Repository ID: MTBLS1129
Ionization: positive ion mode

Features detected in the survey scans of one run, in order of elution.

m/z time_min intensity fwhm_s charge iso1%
561.286 2.75 5.7e3 2 - -
825.400 2.75 5.6e3 2 - -
498.936 2.75 5.5e3 2 - -
548.263 2.75 5.2e3 3 - -
502.435 2.75 5.0e3 2 - -
428.892 2.75 4.9e3 2 3 61
609.292 2.75 4.8e3 2 3 57
432.278 2.75 2.2e4 2 - -
437.237 2.75 2.2e4 3 - -
874.411 2.75 2.1e4 2 1 34
538.780 2.75 1.2e4 3 - -
574.657 2.75 1.1e4 2 - -
300.198 2.75 9.0e3 3 - -
415.251 2.75 8.5e3 3 - -
535.310 2.75 5.9e3 2 2 65
607.773 2.75 5.1e3 2 - -
574.991 2.75 5.1e3 2 - -
860.981 2.75 5.0e3 3 2 105
614.956 2.75 5.0e3 2 - -
584.934 2.76 2.5e4 2 3 86
389.239 2.76 1.1e4 3 - -
538.530 2.76 8.4e3 3 2 78
429.509 2.76 6.9e3 2 3 76
378.164 2.76 6.3e3 3 - -
499.774 2.76 6.1e3 3 - -
876.894 2.76 5.7e3 2 2 105
417.231 2.76 5.5e3 2 - -
396.229 2.76 5.1e3 4 - -
496.761 2.76 4.9e3 1 2 78
343.539 2.76 1.1e4 3 3 66
492.767 2.76 7.9e3 3 - -
514.802 2.76 7.3e3 3 2 87
263.138 2.76 6.8e3 3 - -
566.831 2.76 6.0e3 2 - -
659.338 2.76 6.0e3 3 - -
523.778 2.76 5.8e3 2 - -
643.761 2.76 5.5e3 2 2 70
489.253 2.76 5.1e3 5 - -
349.144 2.76 4.9e3 2 - -
448.439 2.76 4.8e3 2 - -
403.252 2.77 1.3e4 3 - -
343.128 2.77 1.2e4 2 - -
525.867 2.77 1.2e4 2 - -
525.667 2.77 1.0e4 2 - -
526.066 2.77 8.5e3 2 - -
657.334 2.77 8.0e3 3 - -
448.223 2.77 6.1e3 2 - -
526.268 2.77 5.8e3 2 - -
454.261 2.77 5.5e3 5 - -
403.257 2.78 1.3e4 2 - -
507.936 2.78 1.1e4 2 3 69
456.490 2.78 8.9e3 2 - -
453.753 2.78 8.6e3 3 - -
381.204 2.78 8.1e3 2 - -
435.189 2.78 7.2e3 3 - -
779.414 2.78 5.7e3 3 2 87
419.464 2.78 4.9e3 2 - -
607.974 2.78 4.9e3 2 3 105
495.766 2.78 2.3e4 3 2 49
502.263 2.78 1.6e4 2 3 81
701.353 2.78 1.4e4 2 2 55
456.235 2.78 1.3e4 3 - -
533.309 2.78 8.7e3 4 2 58
421.726 2.78 8.4e3 2 - -
752.892 2.78 7.3e3 2 2 81
558.951 2.78 7.2e3 2 3 89
371.202 2.78 6.2e3 2 2 45
381.453 2.78 5.4e3 2 - -
419.714 2.78 5.0e3 2 - -
395.557 2.78 5.0e3 3 - -
719.841 2.78 4.8e3 3 2 125
663.884 2.79 1.1e4 1 2 84
724.305 2.79 1.0e4 2 1 41
632.789 2.79 8.0e3 2 2 69
656.352 2.79 7.8e3 2 - -
690.671 2.79 6.3e3 2 3 103
757.445 2.79 5.7e3 2 1 54
592.840 2.79 1.7e4 3 2 63
442.926 2.79 1.6e4 2 3 80
487.268 2.79 1.2e4 3 2 53
656.608 2.79 9.9e3 3 - -
614.360 2.79 7.0e3 2 - -
359.228 2.79 6.2e3 2 - -
425.747 2.80 2.7e4 2 2 43
420.763 2.80 2.5e4 3 2 49
425.999 2.80 2.2e4 2 - -
567.330 2.80 1.8e4 2 3 99
537.541 2.80 1.6e4 2 - -
430.234 2.80 1.2e4 2 - -
672.361 2.80 1.2e4 2 2 59
536.245 2.80 1.1e4 3 2 60
391.173 2.80 8.2e3 4 - -
716.045 2.80 7.9e3 3 3 119
430.433 2.80 7.7e3 3 - -
437.253 2.80 7.6e3 2 2 38
325.188 2.80 7.1e3 3 - -
357.830 2.80 5.6e3 2 3 52
446.259 2.80 5.5e3 6 - -
850.484 2.80 4.8e3 2 2 72
517.267 2.80 1.8e4 2 2 52
